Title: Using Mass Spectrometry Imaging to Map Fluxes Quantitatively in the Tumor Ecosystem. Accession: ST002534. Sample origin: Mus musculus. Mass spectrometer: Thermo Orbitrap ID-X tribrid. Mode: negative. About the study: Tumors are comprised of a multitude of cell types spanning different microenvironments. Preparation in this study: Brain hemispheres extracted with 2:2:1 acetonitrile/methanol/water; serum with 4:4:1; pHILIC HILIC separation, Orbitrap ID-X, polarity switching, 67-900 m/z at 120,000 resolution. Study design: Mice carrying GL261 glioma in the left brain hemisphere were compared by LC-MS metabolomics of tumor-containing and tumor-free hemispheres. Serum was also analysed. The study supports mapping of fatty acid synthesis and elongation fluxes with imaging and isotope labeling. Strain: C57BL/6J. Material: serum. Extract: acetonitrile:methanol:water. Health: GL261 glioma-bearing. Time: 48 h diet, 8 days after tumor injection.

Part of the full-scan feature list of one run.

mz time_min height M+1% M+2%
88.012 1.09 5.0e4 - -
103.044 1.09 3.0e4 - -
166.054 1.13 6.1e4 - -
114.936 1.13 3.4e4 - -
128.035 1.13 1.9e4 - -
169.098 1.13 1.5e4 - -
134.866 1.13 1.0e4 - -
202.061 1.16 9.8e4 - -
204.068 1.16 9.6e4 - -
200.061 1.16 3.3e4 16 -
200.063 1.16 2.0e4 - -
186.047 1.16 6.1e3 - -
166.056 1.20 3.2e4 - -
173.957 1.20 4.8e3 - -
817.581 1.20 3.3e3 - -
94.982 1.23 4.5e4 - -
125.900 1.23 2.7e4 - -
105.049 1.23 1.3e4 - -
277.220 1.23 8.0e3 - -
270.978 1.23 5.7e3 - -
154.948 1.27 1.0e5 - -
172.958 1.27 9.5e4 4 -
94.983 1.27 1.2e4 - -
852.610 1.27 5.7e3 - -
861.638 1.27 3.9e3 - -
765.569 1.27 3.7e3 - -
430.994 1.27 2.7e3 - -
232.925 1.30 9.5e3 - -
129.019 1.30 7.3e3 - -
155.947 1.30 5.6e3 - -
835.616 1.30 3.6e3 - -
197.155 1.30 2.6e3 - -
283.273 1.30 2.5e3 - -
150.002 1.33 3.4e3 - -
108.997 1.37 6.9e4 - -
89.016 1.37 1.8e4 - -
241.083 1.37 6.3e3 - -
235.956 1.37 5.2e3 - -
194.940 1.37 5.1e3 - -
414.877 1.37 3.7e3 - -
271.979 1.37 2.7e3 - -
203.066 1.40 1.1e4 - -
194.906 1.40 6.0e3 - -
232.927 1.40 5.4e3 - -
194.908 1.40 5.1e3 - -
336.902 1.40 4.9e3 - -
136.973 1.40 4.9e3 - -
143.109 1.44 1.1e4 - -
162.905 1.44 9.7e3 - -
255.227 1.44 7.7e3 - -
235.953 1.44 7.7e3 - -
327.236 1.44 5.7e3 - -
129.020 1.44 5.0e3 - -
827.588 1.44 4.5e3 - -
105.049 1.44 4.4e3 - -
870.569 1.44 4.4e3 - -
205.072 1.44 3.8e3 - -
115.004 1.44 3.0e3 - -
171.141 1.47 1.9e4 - -
154.949 1.47 1.6e4 - -
162.903 1.47 1.6e4 - -
94.983 1.47 1.2e4 - -
269.251 1.47 8.8e3 - -
270.975 1.47 8.6e3 - -
148.908 1.47 8.2e3 - -
164.901 1.47 6.8e3 - -
185.118 1.47 5.0e3 - -
187.049 1.47 4.8e3 - -
220.149 1.47 4.2e3 - -
151.053 1.47 3.1e3 - -
117.056 1.51 7.8e4 - -
171.139 1.51 4.9e4 - -
241.217 1.51 4.6e4 11 -
199.170 1.51 4.4e4 9 -
95.980 1.51 3.3e4 - -
241.219 1.51 2.7e4 19 -
101.061 1.51 2.6e4 - -
199.172 1.51 2.5e4 15 -
146.910 1.51 1.9e4 - -
282.254 1.51 1.9e4 - -
185.155 1.51 1.5e4 - -
213.188 1.51 1.3e4 - -
115.077 1.51 9.4e3 - -
189.055 1.51 6.5e3 - -
336.899 1.51 6.3e3 - -
163.076 1.51 5.7e3 - -
158.128 1.51 4.7e3 - -
178.881 1.54 8.5e4 - -
146.909 1.54 4.5e4 - -
93.001 1.54 3.4e4 - -
180.879 1.54 3.0e4 - -
148.907 1.54 1.8e4 - -
213.186 1.54 1.8e4 - -
157.087 1.54 1.7e4 - -
180.880 1.54 1.7e4 - -
171.104 1.54 1.1e4 - -
242.221 1.54 7.7e3 - -
130.088 1.54 6.8e3 - -
276.932 1.54 5.8e3 - -
121.041 1.54 4.1e3 - -
601.384 1.54 3.5e3 - -
94.982 1.57 3.9e4 - -
101.061 1.57 2.5e4 - -
198.954 1.57 9.9e3 - -
255.244 1.57 6.8e3 - -
276.934 1.57 6.2e3 - -
288.986 1.57 5.5e3 - -
237.150 1.57 5.1e3 - -
213.152 1.57 2.9e3 - -
293.176 1.61 7.9e4 15 -
158.082 1.61 1.2e4 - -
187.097 1.61 9.8e3 - -
76.972 1.61 9.7e3 - -
158.084 1.61 6.5e3 - -
873.672 1.61 6.1e3 - -
277.145 1.61 5.7e3 - -
331.000 1.61 4.3e3 - -
604.327 1.64 9.1e4 - -
524.280 1.64 4.1e4 - -
595.395 1.64 4.0e4 - -
596.399 1.64 3.7e4 - -
606.334 1.64 3.7e4 - -
525.283 1.64 2.4e4 - -
630.334 1.64 2.3e4 - -
480.349 1.64 2.3e4 - -
116.929 1.64 2.3e4 - -
514.286 1.64 2.1e4 36 -
602.418 1.64 2.1e4 - -
135.975 1.64 2.1e4 - -
297.153 1.64 2.0e4 - -
603.422 1.64 1.5e4 42 -
257.176 1.64 1.4e4 - -
298.946 1.64 1.3e4 - -
255.163 1.64 1.2e4 - -
845.571 1.64 9.1e3 - -
236.105 1.64 9.0e3 - -
556.351 1.64 8.5e3 - -
439.275 1.64 8.3e3 - -
224.985 1.64 8.2e3 - -
619.291 1.64 7.3e3 - -
220.147 1.64 7.0e3 - -
215.093 1.64 6.5e3 - -
459.328 1.64 6.3e3 - -
185.084 1.64 6.0e3 - -
241.108 1.64 6.0e3 - -
239.142 1.64 5.9e3 - -
90.010 1.64 5.9e3 - -
171.066 1.64 5.4e3 - -
235.170 1.64 5.4e3 - -
463.284 1.64 4.7e3 - -
154.087 1.64 4.4e3 - -
565.335 1.64 4.0e3 - -
219.175 1.64 3.9e3 - -
589.375 1.68 9.8e4 55 -
325.185 1.68 6.7e4 18 -
607.337 1.68 6.3e4 30 13
591.382 1.68 5.8e4 - -
605.330 1.68 5.8e4 - -
598.405 1.68 4.7e4 - -
628.328 1.68 4.1e4 - -
500.279 1.68 4.0e4 - -
599.409 1.68 4.0e4 - -
593.389 1.68 3.9e4 - -
592.385 1.68 3.9e4 - -
157.125 1.68 3.7e4 - -
594.392 1.68 3.6e4 - -
631.337 1.68 3.5e4 32 18
597.402 1.68 3.5e4 - -
600.412 1.68 3.4e4 - -
339.200 1.68 3.1e4 - -
601.416 1.68 3.0e4 - -
629.330 1.68 2.9e4 - -
182.990 1.68 2.6e4 - -
527.290 1.68 2.3e4 - -
298.943 1.68 2.2e4 - -
190.056 1.68 2.1e4 - -
480.310 1.68 2.1e4 - -
526.286 1.68 1.9e4 - -
434.241 1.68 1.9e4 - -
255.160 1.68 1.7e4 - -
502.286 1.68 1.6e4 - -
96.977 1.68 1.5e4 - -
125.900 1.68 1.4e4 - -
437.269 1.68 1.4e4 35 -
98.956 1.68 1.3e4 - -
75.962 1.68 1.3e4 - -
440.278 1.68 1.2e4 - -
150.056 1.68 1.1e4 - -
483.320 1.68 1.0e4 - -
105.961 1.68 9.3e3 - -
74.991 1.68 8.4e3 - -
479.302 1.68 7.8e3 - -
78.967 1.68 7.6e3 - -
89.051 1.68 6.9e3 - -
143.071 1.68 6.5e3 - -
77.970 1.68 6.0e3 - -
157.051 1.68 5.4e3 - -
871.592 1.68 4.8e3 - -
127.949 1.68 4.8e3 - -
622.301 1.68 4.7e3 - -
